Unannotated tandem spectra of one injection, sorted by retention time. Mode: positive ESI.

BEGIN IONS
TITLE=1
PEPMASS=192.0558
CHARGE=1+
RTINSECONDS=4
179.035 10
171.038 10
170.973 3
169.040 54
167.024 9
153.027 14
152.033 4
151.029 100
149.014 10
128.019 4
123.965 4
107.960 8
87.092 5
87.044 3
END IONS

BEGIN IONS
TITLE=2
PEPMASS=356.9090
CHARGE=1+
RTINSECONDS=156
288.922 30
220.935 76
199.168 6
90.977 100
END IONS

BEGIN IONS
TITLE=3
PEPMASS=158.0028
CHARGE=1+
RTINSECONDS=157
153.956 10
146.961 20
141.959 3
135.946 27
131.974 18
128.951 62
125.961 9
125.003 89
117.935 5
113.964 53
112.112 4
111.968 5
107.950 15
106.992 100
97.008 32
90.977 27
90.948 14
89.940 3
88.968 15
78.997 17
73.945 5
72.937 14
70.958 5
55.935 41
END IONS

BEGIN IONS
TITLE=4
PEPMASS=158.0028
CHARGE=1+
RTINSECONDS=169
153.956 8
146.961 13
141.959 4
135.946 31
131.975 13
130.008 5
128.951 64
125.961 7
125.003 87
115.979 3
113.964 46
112.112 8
111.968 8
107.950 12
106.992 100
97.008 33
95.086 3
90.977 31
90.948 14
88.968 10
78.997 20
73.945 4
72.937 14
70.958 3
55.935 35
END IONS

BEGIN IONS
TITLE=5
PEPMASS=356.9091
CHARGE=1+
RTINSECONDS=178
288.921 21
274.237 4
248.939 4
220.934 61
91.891 6
90.977 100
59.050 3
END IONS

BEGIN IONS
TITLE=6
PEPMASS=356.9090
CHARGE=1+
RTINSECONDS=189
335.838 4
321.105 4
288.922 33
270.731 4
220.934 79
212.124 4
186.239 5
114.075 4
91.891 6
90.977 100
89.863 3
80.948 4
75.959 3
END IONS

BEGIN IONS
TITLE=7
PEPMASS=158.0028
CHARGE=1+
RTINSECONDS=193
158.003 5
153.956 4
149.985 5
148.018 5
146.962 12
135.946 23
131.974 8
128.951 55
125.961 5
125.003 100
113.964 34
112.112 8
112.076 4
111.969 6
107.951 8
106.992 94
97.065 3
97.008 30
95.086 4
90.977 59
90.948 9
88.968 8
86.097 3
78.997 22
72.937 12
70.958 4
55.935 34
END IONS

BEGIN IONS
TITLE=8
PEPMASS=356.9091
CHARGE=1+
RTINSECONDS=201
320.011 3
312.999 3
298.961 3
288.922 21
235.063 4
221.938 5
220.934 75
90.977 100
END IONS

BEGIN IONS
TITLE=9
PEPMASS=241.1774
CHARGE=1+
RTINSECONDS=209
241.177 100
159.969 14
149.090 7
148.964 7
123.081 13
113.060 14
106.047 6
101.060 7
58.986 6
58.946 6
55.968 6
END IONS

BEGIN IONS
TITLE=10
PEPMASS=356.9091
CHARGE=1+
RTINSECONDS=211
338.361 4
288.922 37
220.935 64
181.881 3
169.790 4
152.186 4
146.159 3
90.977 100
END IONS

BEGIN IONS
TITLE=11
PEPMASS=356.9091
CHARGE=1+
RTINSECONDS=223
336.707 3
288.921 21
220.934 63
90.977 100
END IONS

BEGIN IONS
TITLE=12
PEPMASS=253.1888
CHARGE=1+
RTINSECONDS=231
253.189 100
216.135 7
199.870 6
183.149 9
169.134 8
141.091 10
140.144 20
128.954 8
126.128 8
123.081 15
113.060 10
99.080 6
92.947 6
91.891 8
87.044 19
77.100 5
END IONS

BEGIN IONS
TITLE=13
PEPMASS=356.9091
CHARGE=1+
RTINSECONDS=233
288.922 26
220.934 68
90.977 100
END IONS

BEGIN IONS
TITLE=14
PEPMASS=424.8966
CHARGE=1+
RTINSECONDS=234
288.922 35
271.812 4
220.934 69
197.141 5
168.009 3
164.087 3
130.870 4
96.922 3
90.977 100
END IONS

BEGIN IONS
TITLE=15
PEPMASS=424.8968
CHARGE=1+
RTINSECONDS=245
409.411 5
315.186 5
288.922 43
284.150 5
220.934 72
202.805 4
155.934 4
124.966 4
98.118 4
90.977 100
62.069 3
57.051 3
51.035 3
END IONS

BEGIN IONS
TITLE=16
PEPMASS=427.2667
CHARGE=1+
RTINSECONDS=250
427.266 100
172.013 3
132.897 3
117.082 3
90.977 12
END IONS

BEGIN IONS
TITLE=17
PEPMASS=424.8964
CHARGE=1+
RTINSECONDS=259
288.922 24
271.040 4
220.934 68
211.969 5
127.845 4
91.891 4
90.977 100
80.948 8
56.900 3
50.035 3
END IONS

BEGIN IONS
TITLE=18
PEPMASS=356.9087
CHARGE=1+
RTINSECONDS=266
342.851 3
288.922 26
220.934 70
90.977 100
END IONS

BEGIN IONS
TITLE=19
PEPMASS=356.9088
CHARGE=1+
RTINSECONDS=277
288.922 31
220.935 68
158.965 3
90.977 100
90.042 3
80.948 4
END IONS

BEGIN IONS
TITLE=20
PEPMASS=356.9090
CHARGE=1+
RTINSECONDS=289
288.921 18
220.934 61
206.958 3
90.977 100
82.945 3
END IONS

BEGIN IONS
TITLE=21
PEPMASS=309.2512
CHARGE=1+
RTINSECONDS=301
309.251 100
293.785 3
193.835 3
124.927 3
110.999 3
106.951 5
91.891 6
90.977 21
64.978 3
58.061 2
END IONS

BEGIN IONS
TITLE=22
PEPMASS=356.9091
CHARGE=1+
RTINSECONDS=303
288.922 17
220.934 51
90.977 100
END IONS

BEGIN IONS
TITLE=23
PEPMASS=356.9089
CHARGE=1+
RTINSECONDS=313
288.922 23
269.047 3
221.938 4
220.934 66
190.111 3
90.977 100
80.948 6
END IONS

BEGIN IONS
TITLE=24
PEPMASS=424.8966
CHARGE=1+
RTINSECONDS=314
342.936 3
312.980 3
304.029 3
288.922 24
288.102 3
269.248 3
220.934 44
131.021 3
90.977 100
89.060 6
64.978 4
END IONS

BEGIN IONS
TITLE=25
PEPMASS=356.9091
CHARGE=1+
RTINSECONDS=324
339.281 3
288.922 18
220.935 57
116.053 5
90.977 100
88.022 3
END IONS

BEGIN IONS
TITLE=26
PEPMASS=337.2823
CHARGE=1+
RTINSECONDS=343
337.282 100
240.862 5
235.766 6
151.096 5
118.079 5
90.977 11
89.060 9
82.945 5
80.948 12
69.070 5
57.070 5
END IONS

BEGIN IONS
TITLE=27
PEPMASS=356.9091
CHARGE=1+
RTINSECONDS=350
331.956 4
292.922 3
288.922 33
273.896 3
240.868 3
220.934 68
122.971 3
95.086 4
91.980 3
91.893 3
91.890 5
90.977 100
END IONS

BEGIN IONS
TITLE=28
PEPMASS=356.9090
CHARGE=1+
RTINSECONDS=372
297.079 4
290.015 4
288.922 23
220.935 47
193.888 4
192.829 4
132.005 4
95.086 5
91.892 10
90.977 100
88.090 3
82.945 4
80.948 7
75.948 4
END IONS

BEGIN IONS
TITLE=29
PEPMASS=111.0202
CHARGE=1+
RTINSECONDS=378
98.007 15
97.010 29
96.009 6
90.948 4
89.002 40
88.004 100
87.004 89
78.999 5
77.999 25
72.937 3
58.066 4
END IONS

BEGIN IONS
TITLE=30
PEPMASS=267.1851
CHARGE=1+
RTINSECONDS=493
267.185 41
211.123 5
183.092 25
166.065 9
158.964 26
97.101 3
90.977 100
69.070 4
57.070 4
END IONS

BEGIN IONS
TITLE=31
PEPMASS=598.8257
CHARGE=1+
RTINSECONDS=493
488.039 4
422.065 4
420.260 4
380.217 4
347.871 4
274.322 4
241.754 4
227.955 5
226.951 99
198.766 3
193.904 3
158.964 85
90.977 100
89.060 3
60.024 3
59.055 3
END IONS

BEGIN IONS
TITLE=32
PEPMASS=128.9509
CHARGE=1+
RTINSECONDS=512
113.964 64
111.968 4
96.009 4
87.004 100
86.006 7
77.999 37
END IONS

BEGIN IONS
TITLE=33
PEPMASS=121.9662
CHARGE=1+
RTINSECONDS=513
121.966 10
88.023 26
79.018 100
70.013 49
62.929 6
61.008 4
56.965 28
END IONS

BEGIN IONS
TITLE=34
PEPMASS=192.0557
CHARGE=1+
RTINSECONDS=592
181.034 4
179.036 8
171.038 7
170.973 9
170.006 7
169.040 45
167.976 4
167.024 10
153.027 13
151.950 4
151.029 100
149.014 9
133.065 8
129.020 8
128.019 45
123.965 19
114.026 4
110.009 10
107.960 21
100.024 5
87.092 4
87.044 7
59.050 4
END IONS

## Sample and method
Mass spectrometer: Q Exactive
This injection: blank or medium control
Study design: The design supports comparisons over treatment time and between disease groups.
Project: Untargeted Metabolomics Samples UCSD
Repository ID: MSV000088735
